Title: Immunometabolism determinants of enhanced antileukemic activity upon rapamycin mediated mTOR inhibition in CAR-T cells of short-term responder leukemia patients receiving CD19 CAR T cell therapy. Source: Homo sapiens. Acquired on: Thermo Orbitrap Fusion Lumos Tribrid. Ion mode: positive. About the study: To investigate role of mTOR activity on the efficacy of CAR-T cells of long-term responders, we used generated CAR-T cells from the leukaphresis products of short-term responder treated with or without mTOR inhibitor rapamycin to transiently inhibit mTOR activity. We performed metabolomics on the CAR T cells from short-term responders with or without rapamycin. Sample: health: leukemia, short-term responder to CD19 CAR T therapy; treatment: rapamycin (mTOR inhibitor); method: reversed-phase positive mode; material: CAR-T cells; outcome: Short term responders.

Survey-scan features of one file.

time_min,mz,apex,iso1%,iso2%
15.67,466.265,9.1e5,-,-
15.67,474.306,8.9e5,-,-
15.67,506.296,8.3e5,-,-
15.67,194.154,8.1e5,-,-
15.67,357.152,7.0e5,-,-
15.67,417.210,6.9e5,-,-
15.67,354.285,6.6e5,-,-
15.67,313.238,6.6e5,-,-
15.67,463.377,6.4e5,-,-
15.67,368.228,5.7e5,-,-
15.67,124.103,5.5e5,-,-
15.67,515.247,5.4e5,-,-
15.68,374.217,1.5e6,-,-
15.68,408.223,1.3e6,-,-
15.68,382.244,1.2e6,-,-
15.68,398.239,9.9e5,-,-
15.68,257.138,9.6e5,-,-
15.68,430.280,8.6e5,-,-
15.68,557.293,6.9e5,-,-
15.68,295.116,6.5e5,-,-
15.68,495.257,6.5e5,-,-
15.68,492.317,6.4e5,-,-
15.68,930.605,6.3e5,-,-
15.68,221.154,6.1e5,-,-
15.68,369.152,6.1e5,-,-
15.69,436.254,2.0e6,-,-
15.69,141.091,1.7e6,-,-
15.69,388.233,1.2e6,-,-
15.69,304.212,1.1e6,-,-
15.69,490.301,9.4e5,-,-
15.69,444.296,7.8e5,-,-
15.69,311.222,7.8e5,-,-
15.69,550.323,7.5e5,-,-
15.69,319.194,6.7e5,-,-
15.69,481.279,6.7e5,-,-
15.69,451.378,6.6e5,-,-
15.69,480.317,6.1e5,-,-
15.69,151.148,5.7e5,-,-
15.69,340.196,5.6e5,-,-
15.70,314.196,9.5e5,-,-
